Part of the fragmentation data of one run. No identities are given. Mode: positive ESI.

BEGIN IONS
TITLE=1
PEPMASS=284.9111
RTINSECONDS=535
283.224 25
280.912 36
279.919 44
275.080 47
262.884 32
261.895 86
258.861 40
245.879 29
244.176 26
243.880 100
238.882 27
234.915 42
233.897 54
232.860 75
230.885 27
228.894 25
222.874 25
215.890 44
212.894 37
210.886 27
202.872 42
192.870 29
183.067 40
141.167 26
126.974 29
116.975 32
85.099 47
83.085 47
END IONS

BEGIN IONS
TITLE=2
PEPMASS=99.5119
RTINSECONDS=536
99.513 100
97.008 46
76.931 20
END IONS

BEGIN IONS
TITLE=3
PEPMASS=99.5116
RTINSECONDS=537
99.515 100
95.139 40
END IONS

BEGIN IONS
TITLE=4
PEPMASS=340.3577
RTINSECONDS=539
340.359 100
338.731 8
338.343 21
321.311 16
301.883 5
298.982 6
286.785 6
273.885 6
258.909 13
233.896 10
228.116 9
216.919 14
203.098 17
198.190 4
190.901 13
184.971 21
162.903 16
160.910 22
98.984 20
END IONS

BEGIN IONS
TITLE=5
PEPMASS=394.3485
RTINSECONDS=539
394.348 100
391.663 9
379.314 7
377.357 10
357.205 6
354.725 14
354.374 1
354.216 9
350.150 6
348.337 8
346.795 6
323.255 16
322.254 8
303.235 11
268.070 8
251.169 10
240.867 11
226.958 9
210.087 12
190.042 8
168.033 7
167.989 9
151.010 9
END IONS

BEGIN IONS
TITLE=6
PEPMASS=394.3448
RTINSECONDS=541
394.345 100
374.205 13
372.223 7
363.105 21
362.787 4
349.246 22
339.225 24
335.814 17
334.195 15
333.802 28
322.254 15
313.167 23
233.231 10
200.858 15
195.088 7
173.116 18
171.025 21
170.996 16
168.033 19
158.996 9
158.975 34
111.925 20
END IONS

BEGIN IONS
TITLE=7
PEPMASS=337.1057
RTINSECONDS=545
337.103 100
335.191 12
323.320 10
314.883 16
295.158 5
288.941 16
254.256 8
244.845 7
243.109 14
205.104 14
201.100 15
188.906 12
163.005 10
132.989 14
125.095 11
107.962 11
95.087 13
END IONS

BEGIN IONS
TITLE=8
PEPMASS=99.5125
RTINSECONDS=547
98.007 96
97.008 78
89.005 97
88.001 100
80.935 88
END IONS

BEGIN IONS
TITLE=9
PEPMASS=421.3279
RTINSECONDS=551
421.330 100
419.086 10
413.034 10
409.720 12
395.219 10
390.703 12
390.218 12
389.721 13
381.838 9
361.194 13
361.149 8
360.748 13
354.684 19
353.180 12
352.687 15
349.380 9
280.847 13
246.016 9
239.237 15
230.980 7
225.132 11
209.002 14
184.889 10
173.163 13
168.040 21
166.026 11
149.022 10
85.101 14
END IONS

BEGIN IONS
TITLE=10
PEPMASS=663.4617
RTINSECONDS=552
663.465 54
661.439 17
611.474 18
608.403 22
595.451 17
595.388 15
551.321 42
527.376 14
497.396 13
495.264 100
440.226 15
439.204 49
429.328 15
407.293 13
384.147 13
383.142 40
337.275 14
327.075 26
307.112 16
291.056 13
251.083 20
245.997 18
211.054 16
190.901 25
184.893 19
158.966 18
95.081 17
91.053 17
END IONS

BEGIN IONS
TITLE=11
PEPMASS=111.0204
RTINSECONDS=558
106.013 100
END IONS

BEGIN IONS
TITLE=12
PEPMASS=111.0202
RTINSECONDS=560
111.022 35
109.058 21
109.017 79
108.979 25
108.057 24
107.016 32
106.015 75
102.127 22
102.081 31
102.043 12
101.014 41
100.014 69
98.962 26
98.006 35
97.010 100
93.104 29
92.878 22
89.105 26
89.007 39
88.003 35
END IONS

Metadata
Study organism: Homo sapiens
Acquired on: maXis
Method: UPLC-Q-TOF maXis positive mode
Material: personal beauty product
Project: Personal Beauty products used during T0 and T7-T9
